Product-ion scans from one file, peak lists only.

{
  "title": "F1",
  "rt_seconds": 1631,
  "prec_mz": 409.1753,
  "peak_mz": [409.1754],
  "int": [100]
}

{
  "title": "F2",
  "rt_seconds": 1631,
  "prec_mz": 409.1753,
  "peak_mz": [381.1777,382.1894,349.1548,409.1720,267.1094,289.1295,204.1025,105.0658,350.1520,260.1068,115.0518,192.1000,266.1116,292.1345,323.1348,233.1055,324.1380,168.0825,128.0450,120.0820,144.0750,101.0551,295.1417,136.0730,111.0431,353.1544,279.1457,220.1121,321.1477,310.1256,222.1241,247.1246,169.0748,208.1104,379.1703,162.0859],
  "int": [100,72,70,55,52,49,38,34,33,33,31,30,30,26,25,23,23,23,22,22,21,21,21,20,19,19,18,17,17,16,16,15,15,15,15,14]
}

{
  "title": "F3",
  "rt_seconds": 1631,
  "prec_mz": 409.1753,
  "peak_mz": [322.1727,136.0741,208.1149,321.1633,206.0969,194.0982,233.1133,254.1154,234.0860,320.1811,238.1180,281.1200,294.1240,323.1287,221.1097,349.1426,409.1693,134.1054,267.1093,350.1623,220.0567,323.1710,293.1204,295.1032,377.1406,239.0891,295.1476,227.0777,182.0621,263.0729,381.1694,247.1255,253.1062,190.0587,256.1277,239.1515],
  "int": [100,80,47,44,37,34,31,30,30,28,28,28,27,26,26,26,25,25,24,24,24,22,20,19,19,19,19,18,17,17,15,15,14,14,14,12]
}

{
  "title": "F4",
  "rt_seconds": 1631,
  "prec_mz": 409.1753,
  "peak_mz": [409.1801,235.0873,295.1059,220.1071,267.1138,117.0576,110.0620,381.1779,158.0970,195.0989,261.1019,196.1049,224.1102,207.0995,208.1092,266.1079,236.1327,246.1266,192.0850,351.1497,349.1476,382.0046,197.1142,293.1465,288.0979,183.1172,268.1080,271.0770,216.0920,191.0684,321.1707,194.0989,169.0564,182.1111,294.1355,280.1178],
  "int": [100,79,78,71,69,67,66,64,55,49,47,42,41,39,37,37,36,36,36,35,32,28,27,26,23,23,23,22,22,21,21,20,17,17,16,16]
}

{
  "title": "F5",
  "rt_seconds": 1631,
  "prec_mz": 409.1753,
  "peak_mz": [393.1724,222.1073,246.1168,372.1246,278.1219,184.0913,327.0715,323.1485,252.0966,320.1252,270.1115,241.1080,337.1913,292.1317,223.1272,266.0966,380.1532,379.1563,132.0542,322.1418,216.0779,338.1990,293.1372,220.1106,197.0571,369.1499,309.1476,233.1026,351.2752,130.0658,279.1206,107.0824,396.4373,239.1272,401.9296,136.0700],
  "int": [100,91,75,69,58,52,49,47,43,43,42,42,42,40,40,38,37,37,34,34,33,30,26,25,25,25,24,23,21,20,20,20,20,19,19,18]
}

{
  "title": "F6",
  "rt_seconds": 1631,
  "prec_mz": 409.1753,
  "peak_mz": [409.1727,295.1080,270.0920,294.1258,188.0712,320.1331,182.0930,279.1049,157.0632,225.0666,263.0803,251.0864,207.0795,191.1727,261.0739,381.1797,267.1133,349.1200,292.1123,310.0995,120.0791,227.0751,233.1118,381.1328,209.1127,246.1002,169.0974,160.0734,246.0655,296.1524,162.0521,240.0789,289.6965,244.2878,290.1489,382.1800],
  "int": [100,80,62,60,55,49,49,44,43,41,34,33,33,32,32,30,28,28,28,27,26,25,23,22,20,18,18,17,15,15,13,12,12,12,11,10]
}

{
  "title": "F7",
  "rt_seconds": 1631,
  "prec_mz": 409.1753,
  "peak_mz": [381.1738,267.1079,375.1637,125.0750,192.1047,293.1318,134.0938,252.0849,374.2721,262.1392,156.0797,352.1527,295.1013,351.6570,295.1354,276.0748,243.0604,233.1112,290.1356,144.0816,206.0875,256.0863,277.0916,235.1267,382.1641,240.9847,277.1245,378.1429,121.1634,383.4046,238.0862,325.1595,207.0963,266.1176,138.0530,292.8292],
  "int": [100,94,70,59,51,50,44,44,42,38,37,37,36,36,35,30,29,26,26,26,25,23,20,17,17,15,15,15,15,13,12,11,10,10,9,9]
}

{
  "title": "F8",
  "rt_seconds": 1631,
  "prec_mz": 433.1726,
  "peak_mz": [433.1720],
  "int": [100]
}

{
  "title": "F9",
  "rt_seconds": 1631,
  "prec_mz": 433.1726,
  "peak_mz": [220.0915,112.1071,232.8663,401.1508,202.1294,249.1452,181.0853,275.1132,170.0674,246.1087,288.1025,229.0928,372.1710,171.0944,263.1621,349.1767,141.0713,331.1571,233.1023,332.1667,317.2096,342.9021,202.1763,305.2079,418.1349],
  "int": [100,93,85,81,78,68,65,57,57,56,52,37,33,32,30,29,26,22,21,20,20,19,16,15,15]
}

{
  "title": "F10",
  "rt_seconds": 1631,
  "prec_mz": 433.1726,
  "peak_mz": [194.0900,173.9559,168.0740,263.1297,306.1724,352.1111,425.1701,144.0751,199.0897,311.1162,340.1602,257.0974,263.2073,402.1766,273.7498,272.1008,426.7603],
  "int": [100,95,85,81,50,45,43,42,40,38,34,33,28,20,18,18,14]
}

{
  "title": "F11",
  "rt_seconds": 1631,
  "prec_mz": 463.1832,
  "peak_mz": [463.1822],
  "int": [100]
}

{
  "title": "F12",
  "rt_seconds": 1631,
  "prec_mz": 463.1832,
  "peak_mz": [315.1319,102.1258,107.0877,191.0816,319.1101,403.1662,321.1219,151.0903,431.1441,124.1104,200.0645,290.1107,236.1192,256.1245,181.0500,315.1777,333.1425,344.0837,381.1924,354.7243,232.1145,327.6884,227.8701,451.2549,308.3758,416.9968,245.8504,350.7914,222.1121,253.0653,451.1548],
  "int": [100,80,80,50,50,48,47,39,37,37,34,28,28,22,20,19,18,17,15,15,14,14,14,14,13,12,12,11,11,10,10]
}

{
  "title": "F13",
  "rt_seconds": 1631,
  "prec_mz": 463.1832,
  "peak_mz": [121.0776,403.1597,344.1427,352.2226,431.1506,381.1927,195.0750,432.1612,191.0149,375.1229,248.2742,353.1764,238.0901],
  "int": [100,80,79,68,61,29,27,25,25,19,17,15,14]
}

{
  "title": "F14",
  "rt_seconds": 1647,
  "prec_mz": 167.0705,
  "peak_mz": [122.0338,115.0538,167.0695,121.0281,116.0508,149.0566,108.0435,115.0847,125.9725],
  "int": [100,84,80,71,66,40,30,20,19]
}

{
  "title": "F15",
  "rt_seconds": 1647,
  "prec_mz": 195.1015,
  "peak_mz": [102.1284,103.1315],
  "int": [100,7]
}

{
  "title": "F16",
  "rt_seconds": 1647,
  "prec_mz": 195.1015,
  "peak_mz": [121.0255,179.9963,150.0586,167.0699,121.0542,126.0191,149.0562,121.8513],
  "int": [100,52,28,21,18,12,11,10]
}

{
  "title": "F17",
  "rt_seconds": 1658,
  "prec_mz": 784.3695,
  "peak_mz": [784.3691],
  "int": [100]
}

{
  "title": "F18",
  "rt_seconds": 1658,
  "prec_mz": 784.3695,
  "peak_mz": [784.3667,178.0899,326.6828,423.1735,392.1832,638.2596,470.1519,666.3029,385.1457,452.2083,696.3752,363.2235,431.2252,501.2581,460.2499,139.1407,419.2393,724.3234,627.3516,550.2395,754.3440,247.1104,291.0355,325.1487,527.1941,466.2405,290.0861,333.1133,608.8259,635.2000,715.3011,266.1011,265.0927,597.4623,650.1879,105.0326],
  "int": [100,15,13,13,12,12,12,10,9,9,9,7,7,7,6,5,5,5,5,5,4,4,4,4,4,4,4,4,4,4,4,4,4,4,4,3]
}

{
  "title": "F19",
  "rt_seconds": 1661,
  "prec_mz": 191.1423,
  "peak_mz": [191.1422],
  "int": [100]
}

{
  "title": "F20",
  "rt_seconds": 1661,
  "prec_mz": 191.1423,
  "peak_mz": [191.1457,105.0677,121.1031,107.0864,158.1031,129.0679,108.0934,132.0542,147.1154,156.0938,173.1265,161.0937,143.0827,106.0281,119.0826,147.0758,133.1024,135.0769,189.1155,137.0828,133.1227,130.0742,145.1046,143.1182],
  "int": [100,69,59,47,40,39,32,29,29,26,25,25,24,20,16,15,12,12,9,9,8,8,7,6]
}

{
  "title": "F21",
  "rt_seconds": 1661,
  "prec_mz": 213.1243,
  "peak_mz": [213.1239],
  "int": [100]
}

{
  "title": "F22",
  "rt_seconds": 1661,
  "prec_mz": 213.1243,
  "peak_mz": [129.0673,172.0996,134.0924,193.9454],
  "int": [100,45,39,23]
}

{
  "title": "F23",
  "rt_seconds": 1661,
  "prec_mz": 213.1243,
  "peak_mz": [165.0613,168.9224,127.0495,150.4299],
  "int": [100,49,15,9]
}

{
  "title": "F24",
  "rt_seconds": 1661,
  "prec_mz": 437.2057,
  "peak_mz": [437.2053],
  "int": [100]
}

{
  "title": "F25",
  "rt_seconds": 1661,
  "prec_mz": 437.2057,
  "peak_mz": [437.2022,377.1875,109.0826,102.1206,419.1921,379.1644,241.0901,239.1051,378.1900,377.1268,380.1592,305.1209,333.1431,335.1669,338.6766,347.1223,118.0442,218.0905,382.1699,302.1272,247.1229,352.2081,363.1658,209.1120,232.1102,393.2142,263.1166,378.9756,345.1636,378.2342,241.1440,381.1735,322.1116,392.2837,352.2559,349.1628],
  "int": [100,99,87,84,78,70,58,55,53,52,52,48,44,39,35,31,28,28,28,25,25,23,22,22,21,19,18,16,16,15,13,13,13,12,12,12]
}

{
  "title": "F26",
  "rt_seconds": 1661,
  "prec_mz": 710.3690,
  "peak_mz": [710.3687],
  "int": [100]
}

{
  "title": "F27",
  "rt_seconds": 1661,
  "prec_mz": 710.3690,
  "peak_mz": [710.3661,184.1121,454.2412,182.0981,594.2826,275.0895,668.3250,144.0643,453.2231,523.2120,102.1255,201.0976,167.0650,234.1268,338.1522,666.3745,312.1647,165.0582,440.2006,668.2081,244.1288,180.0827,185.1128,319.1578,382.1778,634.2369,481.2558,141.0271,210.1123,249.0956,340.1627,607.7903,441.2239,621.2930,622.3032,158.0950],
  "int": [100,11,9,7,6,6,6,5,5,4,4,4,4,4,4,3,3,3,3,3,3,3,3,3,2,2,2,2,2,2,2,2,2,2,2,2]
}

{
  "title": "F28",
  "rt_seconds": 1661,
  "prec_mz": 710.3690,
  "peak_mz": [710.3696,202.0897,226.1229,211.1211,265.1423,347.1660,279.1080,268.0990,594.2950,667.3367,126.0911,331.1414,453.2341,455.2293,455.1840,622.1696,199.0972,181.0515,182.0833,302.1236,486.5316,423.1873,210.0765,270.8789,309.1220,596.4977,457.1913,653.2704,596.3156,299.7832,646.2847,338.1270,639.2615,377.1712,583.8139,268.1611],
  "int": [100,27,24,20,16,12,11,11,10,10,9,9,9,9,8,7,7,7,6,6,6,6,5,5,4,4,4,3,3,3,3,3,3,3,3,3]
}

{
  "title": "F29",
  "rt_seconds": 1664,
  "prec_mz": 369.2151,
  "peak_mz": [369.2152],
  "int": [100]
}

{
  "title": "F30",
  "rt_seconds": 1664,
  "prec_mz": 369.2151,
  "peak_mz": [144.0806,194.0943,170.0944,168.0869,212.0990,243.0974,101.0576,223.0475,124.1097,158.0958,154.0505,223.1266,156.9890,307.9680,185.1117,313.9426,155.0728,175.0509,211.0919,239.1378,301.1311,169.0741,223.0841,238.1500,355.1283,108.0813,255.1589,220.0749,128.0555,317.1125,195.0985,157.0750,215.1431,302.0221,121.9710,124.1485],
  "int": [100,83,78,64,58,38,35,32,24,22,21,20,20,20,19,19,17,16,16,16,16,15,15,15,15,14,14,14,12,11,11,8,8,7,6,5]
}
